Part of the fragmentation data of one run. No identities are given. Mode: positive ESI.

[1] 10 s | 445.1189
128.8569 10
139.0287 7
143.0425 17
156.9910 7
191.7794 14
192.2228 13
192.2425 22
262.8487 13
268.2434 6
307.6974 11
317.8981 12
318.0299 9
341.0197 12
341.2604 9
341.3682 50
343.3134 14
348.9390 13
429.0879 100

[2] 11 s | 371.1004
92.1255 6
128.8671 6
128.9072 6
143.0480 15
156.9971 8
191.7879 15
192.2249 9
262.8490 10
292.9152 6
317.7588 7
318.0563 6
320.9044 6
341.2464 7
341.2821 7
341.3559 43
343.3136 12
343.4002 7
355.0687 100

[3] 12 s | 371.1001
92.1182 10
92.1254 12
128.8448 9
128.9136 6
142.9511 7
142.9683 6
192.2307 15
262.8472 11
278.8109 7
283.7828 6
317.9121 9
318.0190 7
341.2790 9
341.3777 27
341.4009 34
343.3085 13
348.9212 8
355.0686 100

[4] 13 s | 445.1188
128.8496 9
143.0238 9
143.0338 9
170.9724 7
192.2162 11
192.2338 18
217.8456 6
262.8457 11
317.8884 14
318.0844 7
318.1088 7
341.0189 6
341.0673 6
341.4121 38
343.3187 12
348.9239 8
359.0211 7
429.0880 100

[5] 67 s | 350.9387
92.0433 12
92.0508 16
92.0580 18
92.0698 20
92.0804 11
92.1010 12
92.1091 19
158.9120 63
192.0479 18
192.1264 20
192.1550 13
192.1891 13
230.9897 31
252.9712 100
262.8390 14
307.0402 20
341.3697 45
343.2978 13

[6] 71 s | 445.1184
143.0410 8
191.7769 10
192.0936 10
192.1302 8
192.1665 10
192.2014 6
262.8445 10
307.6963 7
341.0175 12
341.1733 5
341.2338 5
341.2995 6
341.3520 28
341.3947 7
343.3034 9
353.2182 7
359.0313 6
429.0874 100

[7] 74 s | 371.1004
92.0653 8
92.0914 14
92.0994 7
92.1057 7
92.1095 9
92.1164 7
192.1206 9
192.1736 8
192.1901 9
196.8672 6
262.8498 9
341.2949 7
341.3447 29
341.3860 7
343.3115 11
348.9087 7
352.9682 7
355.0687 100

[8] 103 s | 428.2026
143.0233 10
169.1330 100
192.0717 7
192.0907 13
192.1257 9
192.1710 12
192.1993 7
192.2247 8
192.2415 6
262.8465 9
307.6653 5
317.6753 5
328.1857 11
341.2968 7
341.3530 31
343.3053 13
348.9445 7
410.1877 13

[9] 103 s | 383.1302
143.0200 16
192.0629 9
192.0830 14
192.1025 13
192.1217 12
192.1339 6
192.1813 18
192.1997 10
192.2156 9
237.2266 6
251.0881 100
262.8567 13
279.1208 6
317.6771 10
317.8662 10
341.0677 6
341.3621 50
343.3196 15

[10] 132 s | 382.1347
115.0921 6
136.0613 100
143.0324 14
191.7722 10
192.1393 9
192.1608 16
192.1993 13
192.2393 13
240.0774 6
262.8623 16
317.7635 11
341.2587 11
341.3657 30
341.4043 28
343.3277 15
348.8859 7
348.9256 8
353.0292 8

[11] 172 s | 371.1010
92.0827 9
92.0896 11
92.0941 8
92.1090 10
92.1148 13
143.0198 8
192.1156 11
192.1358 10
192.1565 10
192.1887 9
192.2163 8
192.2326 8
262.8543 8
341.2401 8
341.3400 15
341.3708 27
343.3217 12
355.0684 100

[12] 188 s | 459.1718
143.0303 18
192.0786 9
192.0961 12
192.1446 8
192.1735 14
192.2298 10
194.0259 24
197.0917 37
262.8505 12
283.0739 48
307.6747 8
317.8556 6
326.1340 100
341.3529 40
343.3165 9
348.9300 8
353.1999 10
441.1594 8

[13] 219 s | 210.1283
191.0888 26
192.0951 100
193.1013 49

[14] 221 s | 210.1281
191.0890 27
192.0952 100
193.1015 50

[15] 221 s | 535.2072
191.0889 7
192.0951 25
193.1013 11
210.1279 100

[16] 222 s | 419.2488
143.0462 5
191.0882 5
192.0946 26
193.1015 13
210.1279 100
341.3724 9

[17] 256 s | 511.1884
192.0552 11
192.0785 9
192.1150 6
192.1338 13
192.1904 11
192.2300 10
262.8598 11
317.7115 7
317.8701 7
341.3857 33
343.3239 10
352.0993 11
353.0023 7
379.1351 100
409.1646 5
467.0962 9
467.3041 21
474.9216 9

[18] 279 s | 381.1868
92.0233 6
92.0272 6
92.0598 4
92.0769 5
92.1210 4
187.0781 8
192.1074 6
235.0816 64
254.1570 9
262.8645 4
267.1714 5
269.1849 24
317.1887 54
318.1546 100
341.3961 15
343.3340 5
363.1778 5

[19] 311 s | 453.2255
143.0275 11
185.1168 10
192.0336 9
192.0479 11
192.0828 15
192.1590 11
192.1834 14
192.2052 9
262.8556 9
274.1104 26
292.1201 61
327.2285 16
328.2107 100
341.3713 38
343.3177 11
348.9241 8
394.1544 13
435.2119 12

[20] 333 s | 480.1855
143.0379 10
191.7730 10
192.0925 8
192.1131 9
192.1397 6
192.1921 8
192.2212 7
203.0696 100
262.8613 9
304.1536 83
317.7540 6
341.3696 30
343.3271 10
348.9391 6
379.1010 24
383.8316 4
467.3044 18
474.9460 7

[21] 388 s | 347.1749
92.0217 17
92.0750 17
92.0922 16
92.1184 13
153.1266 19
186.0909 90
190.9800 24
190.9968 25
191.9662 15
191.9863 15
192.0414 14
192.1759 13
204.1015 32
288.1225 100
311.1478 43
329.1567 15
341.4088 33
343.3450 14

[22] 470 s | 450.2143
143.0290 7
192.0003 5
192.0216 10
192.0527 6
192.1057 5
192.1230 4
192.1476 6
192.1732 7
211.1136 7
229.1251 26
257.1566 70
262.8573 5
274.1830 100
341.3603 22
341.4047 5
343.3245 6
348.9301 5
433.1894 10

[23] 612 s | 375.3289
91.9737 6
91.9785 10
91.9946 5
92.0034 5
92.0095 6
92.0238 5
92.0691 6
92.0946 5
143.0303 6
191.8664 5
191.9460 7
192.0459 5
192.1186 6
211.2052 26
262.8506 6
313.2365 100
341.3884 4
343.3158 5

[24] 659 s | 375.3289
91.9494 13
91.9705 16
91.9804 14
92.0066 11
92.0146 10
92.0235 11
92.0306 11
92.0963 10
143.0406 15
191.7759 12
191.8308 12
191.9502 10
192.0567 11
211.2051 23
262.8593 12
313.2365 100
341.4212 39
343.3272 14

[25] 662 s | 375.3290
91.9593 19
91.9671 10
91.9729 10
91.9795 9
91.9853 9
92.0013 13
92.0114 13
92.0562 12
143.0266 11
191.8427 12
191.9171 12
192.0147 10
192.0390 8
192.0684 9
211.2052 22
262.8625 9
313.2368 100
343.3255 12

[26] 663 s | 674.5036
191.7726 7
191.8565 6
191.8771 4
191.9277 5
191.9747 5
192.0165 6
192.0980 5
243.2315 5
262.8511 6
287.2594 5
307.6825 5
317.3142 4
343.3141 7
467.2890 14
503.3087 4
572.1351 15
657.4771 100
672.8929 14

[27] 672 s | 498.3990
143.0298 8
191.9143 5
191.9350 8
191.9664 6
192.0194 7
192.0363 4
192.0618 7
192.0872 9
192.1633 4
192.2392 5
262.8603 8
327.1976 5
343.3267 9
348.9417 5
467.3038 14
474.9511 6
481.3725 100

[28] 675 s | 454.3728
143.0280 18
156.9740 9
191.8627 16
191.8763 14
191.8936 11
191.9354 9
191.9715 14
191.9990 8
192.0521 11
192.0755 11
192.1358 8
192.1743 8
262.8619 11
307.6656 9
317.1344 8
341.3433 9
343.3271 15
437.3462 100

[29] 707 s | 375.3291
91.9519 20
91.9594 13
91.9652 15
91.9714 12
92.0022 17
92.0215 12
92.0464 18
191.8254 14
191.8407 13
191.9017 15
191.9983 17
192.0187 11
192.0759 11
211.2052 22
262.8624 14
313.2365 100
341.4234 26
343.3308 14

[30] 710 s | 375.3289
91.9513 12
91.9622 16
91.9756 13
91.9811 15
91.9874 11
92.0075 11
92.0162 12
92.0663 11
143.0440 15
191.7809 14
191.8490 14
191.8690 15
191.9501 12
192.0125 12
211.2044 24
262.8582 12
313.2368 100
343.3259 12

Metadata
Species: Homo sapiens
Instrument: LTQ Orbitrap
Run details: method: positive ionization, DDA, LTQ Orbitrap; treatment: blueberry (Vaccinium corymbosum) supplement; time: 120 min; material: urine
Project: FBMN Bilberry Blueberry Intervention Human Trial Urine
